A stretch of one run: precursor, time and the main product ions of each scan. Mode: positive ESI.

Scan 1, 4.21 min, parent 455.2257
* {"mz": 455.225, "int": 100}
* {"mz": 334.095, "int": 10}
* {"mz": 453.218, "int": 8}
* {"mz": 249.062, "int": 7}
* {"mz": 234.089, "int": 6}
* {"mz": 353.163, "int": 6}
* {"mz": 437.232, "int": 6}
* {"mz": 83.087, "int": 6}
* {"mz": 261.113, "int": 6}
* {"mz": 210.151, "int": 6}
* {"mz": 357.991, "int": 6}
* {"mz": 378.662, "int": 5}
* {"mz": 403.241, "int": 5}
* {"mz": 159.968, "int": 5}

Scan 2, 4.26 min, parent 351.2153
* {"mz": 351.212, "int": 100}
* {"mz": 349.179, "int": 6}
* {"mz": 179.033, "int": 6}
* {"mz": 141.088, "int": 5}
* {"mz": 174.130, "int": 5}
* {"mz": 105.051, "int": 5}
* {"mz": 203.146, "int": 5}
* {"mz": 197.121, "int": 4}
* {"mz": 263.904, "int": 4}
* {"mz": 299.718, "int": 4}
* {"mz": 105.034, "int": 4}
* {"mz": 168.997, "int": 4}
* {"mz": 107.085, "int": 4}
* {"mz": 149.059, "int": 4}

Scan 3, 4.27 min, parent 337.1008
* {"mz": 337.104, "int": 100}
* {"mz": 226.156, "int": 4}
* {"mz": 335.221, "int": 1}
* {"mz": 166.130, "int": 1}
* {"mz": 227.155, "int": 1}
* {"mz": 97.066, "int": 1}
* {"mz": 245.853, "int": 1}
* {"mz": 125.104, "int": 1}
* {"mz": 263.086, "int": 1}
* {"mz": 105.032, "int": 1}
* {"mz": 215.023, "int": 1}
* {"mz": 267.099, "int": 1}
* {"mz": 198.206, "int": 1}
* {"mz": 196.030, "int": 1}

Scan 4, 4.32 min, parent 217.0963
* {"mz": 217.099, "int": 100}
* {"mz": 215.024, "int": 22}
* {"mz": 105.033, "int": 16}
* {"mz": 197.017, "int": 10}
* {"mz": 195.047, "int": 10}
* {"mz": 196.076, "int": 7}
* {"mz": 198.083, "int": 7}
* {"mz": 133.941, "int": 6}
* {"mz": 195.220, "int": 6}
* {"mz": 166.055, "int": 6}
* {"mz": 95.050, "int": 5}
* {"mz": 100.991, "int": 5}
* {"mz": 144.991, "int": 5}
* {"mz": 185.081, "int": 4}

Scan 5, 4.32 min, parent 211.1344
* {"mz": 149.059, "int": 100}
* {"mz": 105.034, "int": 32}
* {"mz": 150.063, "int": 19}
* {"mz": 211.131, "int": 11}
* {"mz": 193.125, "int": 8}
* {"mz": 123.115, "int": 6}
* {"mz": 175.114, "int": 6}
* {"mz": 175.148, "int": 5}
* {"mz": 197.080, "int": 5}
* {"mz": 147.119, "int": 5}
* {"mz": 164.025, "int": 5}
* {"mz": 166.980, "int": 5}
* {"mz": 82.988, "int": 4}
* {"mz": 95.085, "int": 4}

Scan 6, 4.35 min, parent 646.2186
* {"mz": 332.107, "int": 100}
* {"mz": 337.104, "int": 77}
* {"mz": 333.108, "int": 21}
* {"mz": 140.016, "int": 13}
* {"mz": 177.028, "int": 11}
* {"mz": 335.212, "int": 8}
* {"mz": 321.854, "int": 8}
* {"mz": 485.722, "int": 7}
* {"mz": 153.126, "int": 7}
* {"mz": 329.140, "int": 7}
* {"mz": 149.062, "int": 7}
* {"mz": 315.105, "int": 7}
* {"mz": 279.039, "int": 6}
* {"mz": 592.245, "int": 6}

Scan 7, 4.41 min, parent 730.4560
* {"mz": 730.456, "int": 100}
* {"mz": 605.371, "int": 18}
* {"mz": 480.287, "int": 14}
* {"mz": 606.367, "int": 12}
* {"mz": 105.071, "int": 11}
* {"mz": 149.055, "int": 10}
* {"mz": 484.081, "int": 10}
* {"mz": 626.887, "int": 10}
* {"mz": 185.160, "int": 9}
* {"mz": 303.086, "int": 9}
* {"mz": 561.803, "int": 9}
* {"mz": 314.197, "int": 9}
* {"mz": 497.212, "int": 9}
* {"mz": 175.152, "int": 8}

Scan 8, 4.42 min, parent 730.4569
* {"mz": 730.459, "int": 100}
* {"mz": 728.446, "int": 26}
* {"mz": 606.374, "int": 26}
* {"mz": 313.196, "int": 25}
* {"mz": 480.284, "int": 20}
* {"mz": 605.357, "int": 18}
* {"mz": 406.249, "int": 14}
* {"mz": 240.821, "int": 13}
* {"mz": 349.184, "int": 13}
* {"mz": 479.283, "int": 13}
* {"mz": 365.144, "int": 11}
* {"mz": 395.243, "int": 11}
* {"mz": 481.288, "int": 11}
* {"mz": 241.155, "int": 10}

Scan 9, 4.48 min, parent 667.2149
* {"mz": 353.099, "int": 100}
* {"mz": 337.104, "int": 50}
* {"mz": 354.103, "int": 24}
* {"mz": 338.106, "int": 11}
* {"mz": 355.107, "int": 3}
* {"mz": 351.210, "int": 3}
* {"mz": 204.085, "int": 2}

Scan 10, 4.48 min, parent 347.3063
* {"mz": 212.201, "int": 100}
* {"mz": 165.054, "int": 45}
* {"mz": 347.310, "int": 38}
* {"mz": 149.063, "int": 30}
* {"mz": 121.028, "int": 20}
* {"mz": 173.122, "int": 16}
* {"mz": 307.166, "int": 9}
* {"mz": 345.187, "int": 8}
* {"mz": 179.014, "int": 8}
* {"mz": 263.151, "int": 8}
* {"mz": 163.073, "int": 8}
* {"mz": 345.220, "int": 7}
* {"mz": 287.093, "int": 7}
* {"mz": 148.086, "int": 6}

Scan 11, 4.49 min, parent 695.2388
* {"mz": 353.098, "int": 100}
* {"mz": 365.134, "int": 86}
* {"mz": 337.104, "int": 29}
* {"mz": 366.139, "int": 23}
* {"mz": 354.097, "int": 18}
* {"mz": 149.045, "int": 16}
* {"mz": 197.007, "int": 16}
* {"mz": 610.030, "int": 14}
* {"mz": 145.076, "int": 14}
* {"mz": 353.055, "int": 13}
* {"mz": 381.107, "int": 13}
* {"mz": 355.108, "int": 13}
* {"mz": 382.727, "int": 13}
* {"mz": 211.893, "int": 12}

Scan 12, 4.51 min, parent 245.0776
* {"mz": 245.080, "int": 100}
* {"mz": 210.233, "int": 11}
* {"mz": 131.053, "int": 10}
* {"mz": 215.032, "int": 10}
* {"mz": 201.174, "int": 9}
* {"mz": 86.063, "int": 8}
* {"mz": 194.907, "int": 8}
* {"mz": 176.032, "int": 7}
* {"mz": 146.095, "int": 7}
* {"mz": 105.032, "int": 6}
* {"mz": 85.061, "int": 6}
* {"mz": 121.096, "int": 6}
* {"mz": 197.069, "int": 6}
* {"mz": 146.116, "int": 5}

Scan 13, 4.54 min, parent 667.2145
* {"mz": 337.104, "int": 100}
* {"mz": 353.100, "int": 98}
* {"mz": 338.108, "int": 26}
* {"mz": 354.106, "int": 21}
* {"mz": 335.216, "int": 9}
* {"mz": 337.050, "int": 3}
* {"mz": 354.064, "int": 3}
* {"mz": 609.261, "int": 3}
* {"mz": 355.104, "int": 2}

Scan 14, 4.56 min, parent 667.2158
* {"mz": 353.098, "int": 100}
* {"mz": 337.105, "int": 97}
* {"mz": 354.103, "int": 20}
* {"mz": 338.112, "int": 18}
* {"mz": 609.256, "int": 7}
* {"mz": 339.110, "int": 4}
* {"mz": 549.227, "int": 4}
* {"mz": 573.483, "int": 4}
* {"mz": 227.143, "int": 3}
* {"mz": 336.223, "int": 3}
* {"mz": 129.071, "int": 3}
* {"mz": 335.211, "int": 3}
* {"mz": 550.230, "int": 3}
* {"mz": 335.198, "int": 3}

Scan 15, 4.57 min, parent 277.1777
* {"mz": 277.176, "int": 100}
* {"mz": 275.272, "int": 17}
* {"mz": 181.041, "int": 8}
* {"mz": 161.143, "int": 7}
* {"mz": 172.952, "int": 7}
* {"mz": 257.271, "int": 6}
* {"mz": 197.010, "int": 6}
* {"mz": 82.075, "int": 6}
* {"mz": 232.931, "int": 6}
* {"mz": 256.036, "int": 6}
* {"mz": 181.014, "int": 5}
* {"mz": 157.052, "int": 5}
* {"mz": 178.997, "int": 5}
* {"mz": 178.003, "int": 5}

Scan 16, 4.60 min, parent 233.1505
* {"mz": 233.152, "int": 100}
* {"mz": 105.033, "int": 19}
* {"mz": 215.022, "int": 10}
* {"mz": 211.041, "int": 9}
* {"mz": 209.063, "int": 8}
* {"mz": 134.058, "int": 7}
* {"mz": 224.042, "int": 6}
* {"mz": 210.067, "int": 6}
* {"mz": 84.959, "int": 6}
* {"mz": 197.006, "int": 6}
* {"mz": 169.088, "int": 5}
* {"mz": 217.164, "int": 5}
* {"mz": 189.081, "int": 5}
* {"mz": 200.227, "int": 5}

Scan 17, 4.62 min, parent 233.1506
* {"mz": 233.150, "int": 100}
* {"mz": 105.035, "int": 49}
* {"mz": 117.994, "int": 21}
* {"mz": 218.069, "int": 20}
* {"mz": 179.096, "int": 17}
* {"mz": 143.042, "int": 16}
* {"mz": 193.100, "int": 15}
* {"mz": 107.084, "int": 14}
* {"mz": 227.101, "int": 14}
* {"mz": 179.002, "int": 13}
* {"mz": 190.962, "int": 13}
* {"mz": 151.068, "int": 12}
* {"mz": 197.013, "int": 11}
* {"mz": 212.009, "int": 11}

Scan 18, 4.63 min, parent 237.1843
* {"mz": 163.075, "int": 100}
* {"mz": 237.182, "int": 59}
* {"mz": 127.110, "int": 53}
* {"mz": 105.034, "int": 45}
* {"mz": 151.111, "int": 42}
* {"mz": 155.106, "int": 42}
* {"mz": 117.092, "int": 22}
* {"mz": 189.132, "int": 12}
* {"mz": 152.120, "int": 12}
* {"mz": 106.076, "int": 11}
* {"mz": 133.078, "int": 10}
* {"mz": 224.089, "int": 10}
* {"mz": 95.087, "int": 10}
* {"mz": 215.111, "int": 9}

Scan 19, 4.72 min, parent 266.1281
* {"mz": 210.069, "int": 100}
* {"mz": 182.032, "int": 63}
* {"mz": 238.094, "int": 62}
* {"mz": 219.053, "int": 56}
* {"mz": 89.024, "int": 47}
* {"mz": 191.036, "int": 44}
* {"mz": 140.007, "int": 43}
* {"mz": 201.043, "int": 42}
* {"mz": 163.009, "int": 40}
* {"mz": 254.151, "int": 30}
* {"mz": 154.000, "int": 26}
* {"mz": 266.128, "int": 23}
* {"mz": 121.098, "int": 20}
* {"mz": 166.992, "int": 18}

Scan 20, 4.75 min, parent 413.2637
* {"mz": 371.167, "int": 100}
* {"mz": 308.156, "int": 95}
* {"mz": 292.911, "int": 87}
* {"mz": 137.093, "int": 84}
* {"mz": 196.104, "int": 82}
* {"mz": 295.083, "int": 79}
* {"mz": 332.233, "int": 79}
* {"mz": 348.905, "int": 79}
* {"mz": 281.252, "int": 76}
* {"mz": 150.068, "int": 74}
* {"mz": 149.057, "int": 71}
* {"mz": 277.207, "int": 71}
* {"mz": 279.229, "int": 71}
* {"mz": 368.990, "int": 71}

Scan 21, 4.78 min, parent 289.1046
* {"mz": 289.107, "int": 100}
* {"mz": 278.178, "int": 14}
* {"mz": 179.146, "int": 11}
* {"mz": 183.173, "int": 11}
* {"mz": 200.988, "int": 11}
* {"mz": 229.075, "int": 11}
* {"mz": 258.060, "int": 10}
* {"mz": 245.109, "int": 9}
* {"mz": 271.188, "int": 9}
* {"mz": 264.131, "int": 8}
* {"mz": 273.161, "int": 8}
* {"mz": 198.011, "int": 8}
* {"mz": 249.168, "int": 8}
* {"mz": 277.208, "int": 8}

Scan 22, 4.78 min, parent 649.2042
* {"mz": 337.104, "int": 100}
* {"mz": 338.108, "int": 20}
* {"mz": 335.089, "int": 11}
* {"mz": 337.046, "int": 4}
* {"mz": 336.090, "int": 3}

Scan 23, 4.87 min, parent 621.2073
* {"mz": 307.095, "int": 100}
* {"mz": 337.102, "int": 34}
* {"mz": 308.096, "int": 25}
* {"mz": 338.106, "int": 9}
* {"mz": 459.259, "int": 6}
* {"mz": 617.442, "int": 5}
* {"mz": 290.940, "int": 5}
* {"mz": 365.152, "int": 5}
* {"mz": 305.133, "int": 4}
* {"mz": 621.203, "int": 4}
* {"mz": 563.363, "int": 4}
* {"mz": 235.104, "int": 4}
* {"mz": 309.096, "int": 3}
* {"mz": 145.101, "int": 3}

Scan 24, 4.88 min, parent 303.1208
* {"mz": 303.120, "int": 100}
* {"mz": 149.057, "int": 14}
* {"mz": 215.152, "int": 9}
* {"mz": 136.968, "int": 9}
* {"mz": 120.082, "int": 8}
* {"mz": 242.213, "int": 8}
* {"mz": 291.173, "int": 8}
* {"mz": 136.091, "int": 7}
* {"mz": 301.227, "int": 7}
* {"mz": 142.945, "int": 6}
* {"mz": 217.002, "int": 6}
* {"mz": 155.034, "int": 5}
* {"mz": 200.113, "int": 5}
* {"mz": 215.015, "int": 5}

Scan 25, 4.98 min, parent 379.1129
* {"mz": 379.118, "int": 100}
* {"mz": 377.188, "int": 8}
* {"mz": 364.191, "int": 8}
* {"mz": 251.124, "int": 7}
* {"mz": 123.043, "int": 7}
* {"mz": 224.018, "int": 6}
* {"mz": 335.026, "int": 6}
* {"mz": 157.099, "int": 6}
* {"mz": 229.125, "int": 6}
* {"mz": 243.055, "int": 6}
* {"mz": 350.120, "int": 6}
* {"mz": 321.096, "int": 6}
* {"mz": 137.021, "int": 6}
* {"mz": 377.230, "int": 6}

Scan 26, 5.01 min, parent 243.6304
* {"mz": 85.101, "int": 100}
* {"mz": 224.122, "int": 75}
* {"mz": 222.110, "int": 73}
* {"mz": 214.109, "int": 71}
* {"mz": 149.015, "int": 62}
* {"mz": 232.119, "int": 62}
* {"mz": 227.199, "int": 60}
* {"mz": 223.039, "int": 58}
* {"mz": 186.118, "int": 52}
* {"mz": 97.096, "int": 50}
* {"mz": 135.080, "int": 50}
* {"mz": 227.127, "int": 50}
* {"mz": 95.045, "int": 46}
* {"mz": 133.011, "int": 46}

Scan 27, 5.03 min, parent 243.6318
* {"mz": 184.077, "int": 100}
* {"mz": 136.938, "int": 94}
* {"mz": 215.022, "int": 88}
* {"mz": 204.015, "int": 81}
* {"mz": 218.959, "int": 81}
* {"mz": 81.074, "int": 78}
* {"mz": 166.080, "int": 78}
* {"mz": 220.102, "int": 78}
* {"mz": 215.047, "int": 75}
* {"mz": 227.096, "int": 72}
* {"mz": 93.069, "int": 66}
* {"mz": 207.102, "int": 66}
* {"mz": 133.036, "int": 59}
* {"mz": 85.099, "int": 50}

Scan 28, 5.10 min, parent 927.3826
* {"mz": 927.384, "int": 100}
* {"mz": 923.020, "int": 83}
* {"mz": 867.365, "int": 27}
* {"mz": 924.023, "int": 19}
* {"mz": 807.334, "int": 12}
* {"mz": 925.014, "int": 10}
* {"mz": 627.275, "int": 9}
* {"mz": 868.347, "int": 9}
* {"mz": 365.215, "int": 7}
* {"mz": 507.224, "int": 7}
* {"mz": 181.099, "int": 7}
* {"mz": 922.736, "int": 6}
* {"mz": 747.318, "int": 6}
* {"mz": 922.935, "int": 6}

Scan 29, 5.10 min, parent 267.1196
* {"mz": 267.118, "int": 100}
* {"mz": 167.068, "int": 12}
* {"mz": 181.008, "int": 12}
* {"mz": 121.103, "int": 11}
* {"mz": 105.033, "int": 9}
* {"mz": 197.094, "int": 9}
* {"mz": 77.038, "int": 9}
* {"mz": 213.154, "int": 8}
* {"mz": 175.082, "int": 8}
* {"mz": 83.086, "int": 7}
* {"mz": 243.131, "int": 7}
* {"mz": 79.053, "int": 7}
* {"mz": 189.136, "int": 7}
* {"mz": 231.179, "int": 7}

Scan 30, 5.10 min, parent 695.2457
* {"mz": 381.130, "int": 100}
* {"mz": 337.098, "int": 22}
* {"mz": 382.131, "int": 22}
* {"mz": 693.419, "int": 6}
* {"mz": 338.110, "int": 6}
* {"mz": 235.131, "int": 4}
* {"mz": 260.112, "int": 4}
* {"mz": 693.356, "int": 3}
* {"mz": 496.120, "int": 3}
* {"mz": 462.330, "int": 3}
* {"mz": 379.132, "int": 3}
* {"mz": 287.062, "int": 3}
* {"mz": 382.088, "int": 3}
* {"mz": 273.905, "int": 2}

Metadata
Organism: Homo sapiens
Acquired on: maXis
Run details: material: feces
Dataset: Danone fermentation study
Tags: fecal, fermentation, fermented foods
Repository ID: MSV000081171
